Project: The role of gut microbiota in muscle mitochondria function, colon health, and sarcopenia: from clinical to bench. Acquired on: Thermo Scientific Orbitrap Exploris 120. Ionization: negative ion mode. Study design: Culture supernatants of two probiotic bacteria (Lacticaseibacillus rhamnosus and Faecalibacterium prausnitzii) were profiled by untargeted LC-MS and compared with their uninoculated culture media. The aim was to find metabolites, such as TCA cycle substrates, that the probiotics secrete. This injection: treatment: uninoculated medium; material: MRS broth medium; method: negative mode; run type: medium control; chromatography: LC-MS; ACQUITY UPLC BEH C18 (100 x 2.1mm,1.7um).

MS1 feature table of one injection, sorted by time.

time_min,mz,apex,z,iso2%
4.22,590.2,1.3e5,-,-
4.22,467.1,1.1e5,-,-
4.22,507.7,1.1e5,-,-
4.22,856.4,8.9e4,1,-
4.22,343.2,8.8e4,-,-
4.22,330.1,8.5e4,-,-
4.22,890.4,6.8e4,-,-
4.22,833.4,5.9e4,-,-
4.22,170.0,5.4e4,-,-
4.22,834.4,5.2e4,-,-
4.22,729.3,5.2e4,-,-
4.23,301.1,8.4e5,-,-
4.23,300.0,7.3e5,-,-
4.23,393.2,7.2e5,-,-
4.23,786.4,6.6e5,1,-
4.23,385.2,3.5e5,-,-
4.23,535.2,2.5e5,-,-
4.23,452.2,2.5e5,-,-
4.23,544.2,1.8e5,1,-
4.23,258.1,1.5e5,-,-
4.23,315.1,1.4e5,-,-
4.23,850.9,1.2e5,-,-
4.23,287.1,1.1e5,-,-
4.23,772.4,1.1e5,-,-
4.23,851.9,1.1e5,-,-
4.23,751.8,1.1e5,-,-
4.23,611.3,1.1e5,-,-
4.23,472.2,9.1e4,-,-
4.23,752.3,8.5e4,-,-
4.23,519.7,6.3e4,-,-
4.23,464.2,5.0e4,-,-
4.23,94.0,4.7e4,-,-
4.23,109.0,4.7e4,-,-
4.24,317.1,9.4e5,-,-
4.24,230.1,6.9e5,1,-
4.24,305.1,6.4e5,-,-
4.24,685.3,6.2e5,1,-
4.24,639.3,4.7e5,1,-
4.24,457.6,4.5e5,-,-
4.24,298.1,3.7e5,-,-
4.24,457.2,3.3e5,1,-
4.24,607.2,2.9e5,-,-
4.24,646.3,2.0e5,-,-
4.24,718.8,1.7e5,-,-
4.24,713.8,1.5e5,-,-
4.24,646.8,1.4e5,-,-
4.24,558.2,1.2e5,-,-
4.24,418.7,1.2e5,-,-
4.24,714.3,1.2e5,-,-
4.24,563.7,1.1e5,-,-
4.24,490.2,1.1e5,-,-
4.24,293.2,1.0e5,-,-
4.24,469.2,8.7e4,-,-
4.24,271.1,7.8e4,-,-
4.24,200.1,5.9e4,-,-
4.24,832.4,5.3e4,-,-
4.24,673.3,5.2e4,-,-
4.26,386.1,7.1e5,-,-
4.26,626.8,4.6e5,-,-
4.26,627.3,3.4e5,-,-
4.26,259.1,2.8e5,-,-
4.26,469.7,2.8e5,-,-
4.26,778.4,2.7e5,1,-
4.26,470.2,2.7e5,-,-
4.26,426.1,2.6e5,-,-
4.26,516.2,2.6e5,-,-
4.26,642.3,2.6e5,-,-
4.26,335.1,2.5e5,-,-
4.26,329.0,2.5e5,-,-
4.26,623.3,1.6e5,-,-
4.26,1008.4,1.6e5,-,-
4.26,838.4,1.5e5,-,-
4.26,404.1,1.3e5,-,-
4.26,775.8,1.2e5,-,-
4.26,803.4,1.1e5,-,-
4.26,940.4,1.1e5,-,-
4.26,487.2,9.3e4,-,-
4.26,997.5,8.4e4,1,-
4.26,803.9,8.3e4,-,-
4.26,775.3,8.1e4,-,-
4.26,633.3,8.0e4,-,-
4.26,403.1,7.9e4,-,-
4.26,536.7,6.8e4,-,-
4.26,297.2,6.5e4,-,-
4.27,129.0,1.5e6,-,-
4.27,288.0,1.4e6,-,-
4.27,474.2,9.6e5,1,-
4.27,85.0,7.8e5,1,-
4.27,246.1,7.5e5,-,-
4.27,718.3,6.3e5,1,-
4.27,302.1,6.1e5,-,-
4.27,291.1,6.1e5,-,-
4.27,244.0,5.5e5,-,-
4.27,182.0,4.6e5,1,-
4.27,379.1,3.9e5,-,-
4.27,228.1,3.7e5,-,-
4.27,207.0,3.4e5,-,-
4.27,652.1,3.1e5,-,-
4.27,168.0,2.6e5,-,-
4.27,453.1,2.5e5,-,-
4.27,503.7,2.1e5,-,-
4.27,198.0,1.9e5,-,-
4.27,331.1,1.9e5,-,-
4.27,695.8,1.8e5,-,-
4.27,447.2,1.7e5,-,-
4.27,760.3,1.4e5,-,-
4.27,598.2,1.4e5,-,-
4.27,696.3,1.2e5,-,-
4.27,584.2,1.2e5,-,-
4.27,226.0,1.1e5,-,-
4.27,407.7,1.1e5,-,-
4.27,455.7,1.1e5,-,-
4.27,840.4,9.7e4,-,-
4.27,1143.5,6.7e4,-,-
4.27,456.2,6.2e4,-,-
4.27,816.4,5.6e4,-,-
4.28,381.1,9.9e5,1,-
4.28,575.2,9.8e5,1,8
4.28,175.0,9.2e5,-,-
4.28,422.1,7.3e5,1,-
4.28,218.0,6.8e5,-,-
4.28,347.1,4.6e5,-,-
4.28,524.2,4.4e5,1,-
4.28,865.4,4.2e5,1,13
4.28,338.1,4.1e5,-,-
4.28,349.1,4.0e5,1,-
4.28,239.0,3.3e5,-,-
4.28,663.2,3.2e5,1,-
4.28,582.2,3.1e5,-,-
4.28,325.5,3.1e5,-,-
4.28,219.1,2.8e5,-,-
4.28,433.1,2.7e5,-,-
4.28,328.1,2.0e5,-,-
4.28,401.7,2.0e5,-,-
4.28,677.3,1.5e5,-,-
4.28,620.3,1.5e5,-,-
4.28,522.2,1.4e5,-,-
4.28,269.1,1.2e5,-,-
4.28,442.2,1.2e5,-,-
4.28,395.7,1.1e5,-,-
4.28,563.1,1.0e5,-,-
4.28,402.2,1.0e5,-,-
4.28,767.3,9.5e4,1,-
4.28,561.2,9.4e4,-,-
4.28,620.8,8.6e4,-,-
4.28,707.9,8.6e4,-,-
4.28,738.3,8.3e4,-,-
4.28,737.3,8.1e4,-,-
4.28,910.4,6.8e4,-,-
4.28,738.8,6.7e4,-,-
4.28,569.2,6.0e4,-,-
4.28,637.8,5.9e4,-,-
4.28,426.2,5.8e4,-,-
4.29,306.1,1.6e6,-,-
4.29,599.3,8.1e5,1,-
4.29,232.1,7.4e5,-,-
4.29,345.1,5.6e5,-,-
4.29,599.8,5.5e5,-,-
4.29,199.0,4.8e5,-,-
4.29,257.1,4.2e5,-,-
4.29,157.0,3.0e5,-,-
4.29,741.4,2.9e5,-,-
4.29,376.1,2.7e5,-,-
4.29,608.8,2.5e5,1,-
4.29,400.2,2.4e5,-,-
4.29,483.1,2.4e5,-,-
4.29,477.6,2.3e5,-,-
4.29,441.7,2.3e5,-,-
4.29,574.2,2.1e5,-,-
4.29,372.1,1.7e5,-,-
4.29,432.2,1.2e5,-,-
4.29,388.1,1.0e5,-,-
4.29,649.3,9.0e4,-,-
4.29,790.3,8.9e4,-,-
4.29,853.4,8.7e4,-,-
4.29,543.2,8.6e4,-,-
4.29,650.3,8.6e4,-,-
4.29,578.3,8.0e4,-,-
4.29,767.8,7.8e4,-,-
4.29,648.3,6.6e4,-,-
4.29,506.1,5.4e4,-,-
4.29,793.9,4.9e4,-,-
4.30,517.2,9.7e5,1,-
4.30,354.1,4.9e5,-,-
4.30,370.2,3.8e5,1,-
4.30,606.2,3.2e5,-,-
4.30,682.3,2.8e5,-,-
4.30,720.3,2.8e5,1,-
4.30,703.3,2.5e5,1,-
4.30,936.4,2.4e5,1,21
4.30,289.1,2.3e5,-,-
4.30,637.3,2.2e5,-,-
4.30,616.3,2.2e5,-,-
4.30,378.2,2.2e5,-,-
4.30,212.1,2.1e5,-,-
4.30,235.0,2.0e5,-,-
4.30,880.4,2.0e5,-,-
4.30,851.4,1.9e5,-,-
4.30,359.7,1.9e5,-,-
4.30,214.1,1.7e5,-,-
